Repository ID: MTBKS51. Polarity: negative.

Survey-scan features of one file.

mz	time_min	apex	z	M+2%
500.914	0.71	8.6e2	-	-
503.912	0.71	3.0e2	-	-
388.937	0.71	2.6e2	-	-
519.886	0.71	1.8e2	-	-
858.835	0.71	1.4e2	-	-
634.860	0.71	1.4e2	-	-
731.870	0.71	1.4e2	-	-
874.811	0.71	1.3e2	-	-
776.799	0.71	9.1e1	-	-
764.816	0.71	7.5e1	-	-
146.962	0.71	7.3e1	-	-
958.834	0.71	6.6e1	-	-
272.955	0.72	1.4e3	-	-
288.935	0.72	8.1e2	1	20
516.892	0.72	6.6e2	1	60
502.915	0.72	6.5e2	-	-
402.914	0.72	6.0e2	1	38
274.958	0.72	5.2e2	-	-
273.962	0.72	4.7e2	-	-
386.938	0.72	4.4e2	-	-
174.956	0.72	3.7e2	-	-
630.871	0.72	3.6e2	-	-
632.870	0.72	3.1e2	-	-
614.895	0.72	2.8e2	-	-
616.892	0.72	2.8e2	1	-
631.874	0.72	2.6e2	-	-
746.847	0.72	2.5e2	1	-
744.851	0.72	2.5e2	-	-
387.939	0.72	2.3e2	-	-
615.896	0.72	2.2e2	-	-
745.852	0.72	2.1e2	-	-
860.830	0.72	1.9e2	1	50
730.871	0.72	1.8e2	-	-
633.864	0.72	1.7e2	-	-
876.805	0.72	1.5e2	1	-
859.833	0.72	1.4e2	-	-
729.876	0.72	1.4e2	-	-
875.817	0.72	1.2e2	-	-
844.845	0.72	1.0e2	-	-
975.808	0.72	9.7e1	-	-
116.987	0.72	9.5e1	-	-
989.795	0.72	8.5e1	-	-
1088.778	0.72	8.3e1	-	-
890.778	0.72	8.2e1	-	-
1104.765	0.72	8.0e1	-	-
972.811	0.72	8.0e1	-	-
1106.765	0.72	7.3e1	-	-
863.815	0.72	7.3e1	-	-
501.918	0.73	5.0e2	-	-
114.988	0.73	4.1e2	-	-
532.870	0.73	2.9e2	1	43
646.846	0.73	2.2e2	1	61
418.891	0.73	2.0e2	-	-
760.821	0.73	1.9e2	-	-
762.828	0.73	1.5e2	-	-
728.867	0.73	1.4e2	-	-
990.782	0.73	1.2e2	1	-
732.866	0.73	1.2e2	-	-
892.781	0.73	8.1e1	-	-
1006.756	0.73	7.5e1	-	-
428.913	0.73	6.4e1	-	-
228.971	0.73	6.3e1	-	-
304.914	0.74	1.5e2	-	-
115.991	0.74	8.2e1	-	-
548.843	0.74	6.8e1	-	-
158.976	0.76	1.0e3	-	-
159.982	0.76	2.5e2	-	-
442.876	0.76	2.4e2	-	-
160.978	0.76	2.2e2	-	-
245.064	0.76	1.2e2	-	-
242.939	0.77	1.0e3	-	-
410.861	0.77	7.2e2	-	-
412.860	0.77	3.1e2	-	-
328.900	0.77	3.1e2	-	-
662.742	0.77	2.3e2	-	-
296.881	0.78	1.4e3	-	-
380.841	0.78	1.2e3	-	-
548.761	0.78	1.0e3	-	-
464.801	0.78	1.0e3	-	-
632.721	0.78	9.0e2	-	-
716.680	0.78	7.9e2	-	-
800.642	0.78	7.8e2	-	-
802.643	0.78	5.5e2	-	-
884.604	0.78	5.4e2	-	-
550.760	0.78	5.2e2	-	-
634.718	0.78	5.1e2	-	-
718.680	0.78	5.0e2	-	-
886.604	0.78	4.3e2	-	-
968.559	0.78	4.1e2	-	-
382.841	0.78	3.7e2	-	-
466.800	0.78	3.7e2	-	-
1054.529	0.78	3.5e2	-	-
280.911	0.78	1.6e2	-	-
212.922	0.79	4.9e2	-	-
1052.520	0.79	3.2e2	-	-
112.986	0.79	2.0e2	-	-
1310.375	0.79	1.9e2	-	-
806.598	0.79	1.1e3	-	-
638.678	0.79	7.6e2	-	-
892.558	0.79	7.2e2	-	-
